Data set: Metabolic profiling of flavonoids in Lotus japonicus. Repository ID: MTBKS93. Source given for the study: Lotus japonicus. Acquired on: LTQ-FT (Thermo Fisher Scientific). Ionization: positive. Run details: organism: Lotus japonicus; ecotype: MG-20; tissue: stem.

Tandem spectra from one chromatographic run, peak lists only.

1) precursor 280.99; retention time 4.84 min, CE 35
M/Z & Intensity \\
78.38 & 3 \\
79.25 & 3 \\
95.18 & 3 \\
100.69 & 3 \\
119.98 & 7 \\
123.29 & 3 \\
129.17 & 3 \\
133.85 & 3 \\
138.19 & 3 \\
150.77 & 3 \\
153.77 & 3 \\
161.77 & 3 \\
178.13 & 3 \\
181.23 & 3 \\
181.50 & 3 \\
191.16 & 3 \\
209.13 & 3 \\
239.96 & 22 \\
239.97 & 100 \\
247.36 & 3 \\
257.97 & 5 \\
257.98 & 29 \\

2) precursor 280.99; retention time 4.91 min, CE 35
M/Z & Intensity \\
77.63 & 3 \\
86.44 & 2 \\
90.23 & 3 \\
94.69 & 3 \\
96.61 & 3 \\
115.79 & 3 \\
117.61 & 3 \\
119.98 & 3 \\
128.99 & 3 \\
144.06 & 3 \\
151.38 & 2 \\
156.58 & 3 \\
161.74 & 2 \\
168.11 & 3 \\
173.10 & 3 \\
187.31 & 3 \\
206.76 & 3 \\
218.55 & 3 \\
239.96 & 20 \\
239.97 & 100 \\
249.34 & 3 \\
257.98 & 46 \\

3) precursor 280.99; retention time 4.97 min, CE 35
M/Z & Intensity \\
70.34 & 3 \\
84.25 & 3 \\
87.31 & 3 \\
103.77 & 3 \\
108.01 & 3 \\
119.36 & 3 \\
119.98 & 4 \\
128.29 & 3 \\
138.06 & 3 \\
149.83 & 3 \\
166.06 & 3 \\
182.84 & 3 \\
186.68 & 3 \\
216.43 & 3 \\
225.72 & 3 \\
239.96 & 22 \\
239.97 & 100 \\
246.01 & 3 \\
248.51 & 4 \\
249.76 & 3 \\
254.41 & 4 \\
257.98 & 47 \\

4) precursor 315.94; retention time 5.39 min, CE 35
M/Z & Intensity \\
77.84 & 3 \\
81.59 & 3 \\
83.64 & 3 \\
85.55 & 3 \\
88.25 & 3 \\
95.97 & 3 \\
131.31 & 3 \\
131.89 & 3 \\
135.68 & 4 \\
137.46 & 4 \\
157.76 & 3 \\
161.20 & 4 \\
174.00 & 4 \\
208.00 & 4 \\
210.00 & 3 \\
238.13 & 4 \\
274.91 & 18 \\
274.92 & 100 \\
278.81 & 4 \\
285.65 & 4 \\
292.93 & 20 \\
297.01 & 7 \\

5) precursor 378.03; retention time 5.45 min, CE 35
M/Z & Intensity \\
93.75 & 9 \\
98.25 & 13 \\
121.56 & 12 \\
124.04 & 10 \\
129.41 & 13 \\
171.17 & 13 \\
180.71 & 12 \\
216.40 & 9 \\
223.53 & 16 \\
223.93 & 9 \\
243.46 & 9 \\
246.72 & 9 \\
273.75 & 12 \\
275.89 & 11 \\
307.40 & 14 \\
308.00 & 100 \\
309.00 & 16 \\
309.00 & 95 \\
309.99 & 11 \\
310.00 & 74 \\
318.21 & 11 \\
337.14 & 13 \\

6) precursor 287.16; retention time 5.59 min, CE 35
M/Z & Intensity \\
68.47 & 90 \\
72.11 & 99 \\
74.31 & 95 \\
79.06 & 84 \\
84.73 & 85 \\
86.68 & 86 \\
88.13 & 97 \\
110.35 & 84 \\
110.95 & 96 \\
114.95 & 79 \\
139.90 & 100 \\
163.28 & 84 \\
168.59 & 97 \\
173.56 & 85 \\
173.79 & 90 \\
175.44 & 100 \\
186.54 & 82 \\
189.10 & 96 \\
206.53 & 83 \\
214.42 & 90 \\
223.53 & 95 \\
249.38 & 82 \\

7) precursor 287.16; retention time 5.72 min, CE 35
M/Z & Intensity \\
79.74 & 58 \\
84.75 & 56 \\
85.66 & 61 \\
86.56 & 68 \\
86.96 & 61 \\
89.33 & 54 \\
90.55 & 53 \\
96.81 & 54 \\
104.45 & 54 \\
122.93 & 52 \\
124.19 & 56 \\
136.38 & 55 \\
137.37 & 60 \\
148.26 & 62 \\
170.36 & 53 \\
173.11 & 57 \\
182.78 & 57 \\
213.75 & 52 \\
235.10 & 55 \\
238.47 & 53 \\
269.16 & 100 \\
287.04 & 61 \\

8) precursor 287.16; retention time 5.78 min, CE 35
M/Z & Intensity \\
66.10 & 21 \\
74.35 & 18 \\
80.47 & 18 \\
87.97 & 21 \\
96.47 & 22 \\
100.32 & 21 \\
101.10 & 20 \\
123.87 & 21 \\
137.19 & 21 \\
138.15 & 18 \\
139.09 & 18 \\
143.92 & 22 \\
168.04 & 19 \\
176.01 & 21 \\
181.19 & 21 \\
183.35 & 18 \\
186.62 & 19 \\
190.34 & 18 \\
191.52 & 21 \\
192.17 & 21 \\
246.23 & 20 \\
268.95 & 100 \\

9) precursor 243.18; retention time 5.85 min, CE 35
M/Z & Intensity \\
57.39 & 85 \\
66.14 & 81 \\
74.06 & 73 \\
74.37 & 75 \\
74.73 & 72 \\
77.05 & 76 \\
89.44 & 98 \\
99.21 & 75 \\
103.22 & 76 \\
105.47 & 76 \\
106.93 & 100 \\
109.25 & 77 \\
112.29 & 96 \\
116.08 & 84 \\
130.79 & 92 \\
131.78 & 73 \\
156.76 & 81 \\
162.51 & 85 \\
171.02 & 100 \\
173.62 & 81 \\
233.01 & 73 \\
238.22 & 74 \\

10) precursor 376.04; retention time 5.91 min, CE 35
M/Z & Intensity \\
154.00 & 4 \\
308.00 & 19 \\
308.00 & 100 \\

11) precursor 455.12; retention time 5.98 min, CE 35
M/Z & Intensity \\
116.90 & 81 \\
117.12 & 83 \\
141.75 & 94 \\
147.92 & 95 \\
167.33 & 77 \\
169.76 & 72 \\
180.96 & 100 \\
190.05 & 76 \\
199.84 & 88 \\
201.61 & 90 \\
221.00 & 85 \\
223.36 & 70 \\
223.53 & 97 \\
223.54 & 75 \\
233.45 & 80 \\
280.59 & 96 \\
328.07 & 94 \\
335.88 & 92 \\
345.68 & 70 \\
413.86 & 87 \\
435.66 & 85 \\
435.68 & 72 \\

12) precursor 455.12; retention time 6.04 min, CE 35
M/Z & Intensity \\
147.68 & 55 \\
157.35 & 60 \\
158.42 & 56 \\
163.75 & 88 \\
174.57 & 55 \\
179.39 & 67 \\
181.77 & 60 \\
183.42 & 80 \\
184.58 & 62 \\
192.46 & 63 \\
213.87 & 59 \\
224.37 & 59 \\
276.92 & 73 \\
333.40 & 70 \\
342.38 & 78 \\
360.51 & 56 \\
369.07 & 64 \\
375.74 & 59 \\
384.46 & 71 \\
397.07 & 60 \\
413.09 & 100 \\
446.06 & 60 \\

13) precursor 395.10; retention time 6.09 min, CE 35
M/Z & Intensity \\
97.67 & 11 \\
98.87 & 11 \\
100.95 & 12 \\
107.22 & 12 \\
121.69 & 13 \\
127.21 & 14 \\
130.76 & 13 \\
144.59 & 11 \\
156.25 & 13 \\
177.86 & 11 \\
185.66 & 12 \\
204.67 & 12 \\
215.05 & 23 \\
220.08 & 11 \\
223.13 & 11 \\
233.06 & 30 \\
233.06 & 11 \\
294.96 & 12 \\
307.09 & 11 \\
337.10 & 13 \\
363.44 & 11 \\
377.06 & 100 \\

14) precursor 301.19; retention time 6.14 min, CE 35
M/Z & Intensity \\
80.06 & 3 \\
120.09 & 14 \\
128.58 & 8 \\
129.07 & 6 \\
196.14 & 3 \\
196.14 & 6 \\
214.12 & 4 \\
240.17 & 100 \\
257.16 & 61 \\
258.14 & 46 \\

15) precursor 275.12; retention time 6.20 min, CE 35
M/Z & Intensity \\
71.46 & 85 \\
74.35 & 83 \\
75.02 & 85 \\
79.37 & 91 \\
91.98 & 86 \\
102.47 & 84 \\
103.67 & 78 \\
109.42 & 79 \\
122.01 & 84 \\
127.40 & 90 \\
139.13 & 100 \\
140.54 & 90 \\
151.62 & 85 \\
159.07 & 86 \\
177.78 & 92 \\
182.72 & 79 \\
189.27 & 83 \\
191.17 & 93 \\
222.33 & 84 \\
248.25 & 95 \\
253.26 & 84 \\
254.08 & 82 \\

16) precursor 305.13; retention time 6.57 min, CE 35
M/Z & Intensity \\
75.03 & 7 \\
75.76 & 8 \\
91.82 & 7 \\
95.80 & 7 \\
96.04 & 8 \\
96.06 & 7 \\
119.52 & 8 \\
137.92 & 10 \\
139.57 & 9 \\
143.08 & 100 \\
144.02 & 8 \\
147.87 & 8 \\
157.77 & 7 \\
163.53 & 8 \\
183.36 & 8 \\
185.09 & 8 \\
197.99 & 7 \\
217.77 & 7 \\
227.47 & 7 \\
243.37 & 9 \\
266.73 & 8 \\
288.03 & 8 \\

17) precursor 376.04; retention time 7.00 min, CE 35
M/Z & Intensity \\
154.00 & 5 \\
308.00 & 19 \\
308.00 & 100 \\

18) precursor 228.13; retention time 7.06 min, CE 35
M/Z & Intensity \\
56.37 & 4 \\
84.55 & 19 \\
169.10 & 100 \\

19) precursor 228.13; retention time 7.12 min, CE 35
M/Z & Intensity \\
56.37 & 3 \\
84.55 & 16 \\
169.10 & 100 \\
228.13 & 4 \\

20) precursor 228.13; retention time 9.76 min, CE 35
M/Z & Intensity \\
56.37 & 3 \\
84.55 & 15 \\
169.10 & 100 \\
228.13 & 3 \\

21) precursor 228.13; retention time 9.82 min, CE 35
M/Z & Intensity \\
56.37 & 3 \\
84.55 & 18 \\
169.10 & 100 \\
228.13 & 4 \\

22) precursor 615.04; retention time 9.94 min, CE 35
M/Z & Intensity \\
211.50 & 5 \\
211.50 & 13 \\
405.00 & 6 \\
423.01 & 100 \\

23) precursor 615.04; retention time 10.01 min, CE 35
M/Z & Intensity \\
211.50 & 5 \\
211.50 & 13 \\
405.00 & 7 \\
423.01 & 100 \\

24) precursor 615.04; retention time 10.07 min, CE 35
M/Z & Intensity \\
211.50 & 5 \\
211.50 & 13 \\
405.00 & 6 \\
423.01 & 100 \\

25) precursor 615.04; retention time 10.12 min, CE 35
M/Z & Intensity \\
211.50 & 5 \\
211.50 & 13 \\
405.00 & 4 \\
423.01 & 100 \\

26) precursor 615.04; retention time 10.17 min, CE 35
M/Z & Intensity \\
211.50 & 5 \\
211.50 & 14 \\
405.00 & 6 \\
423.01 & 100 \\

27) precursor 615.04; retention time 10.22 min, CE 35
M/Z & Intensity \\
211.50 & 6 \\
211.50 & 14 \\
405.00 & 6 \\
423.01 & 100 \\

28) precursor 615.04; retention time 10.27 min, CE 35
M/Z & Intensity \\
211.50 & 6 \\
211.50 & 13 \\
405.00 & 7 \\
423.01 & 100 \\

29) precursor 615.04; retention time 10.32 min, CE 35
M/Z & Intensity \\
211.50 & 5 \\
211.50 & 13 \\
405.00 & 8 \\
423.01 & 100 \\

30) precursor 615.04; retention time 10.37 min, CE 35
M/Z & Intensity \\
211.50 & 18 \\
404.99 & 3 \\
405.00 & 17 \\
423.00 & 44 \\
423.01 & 100 \\
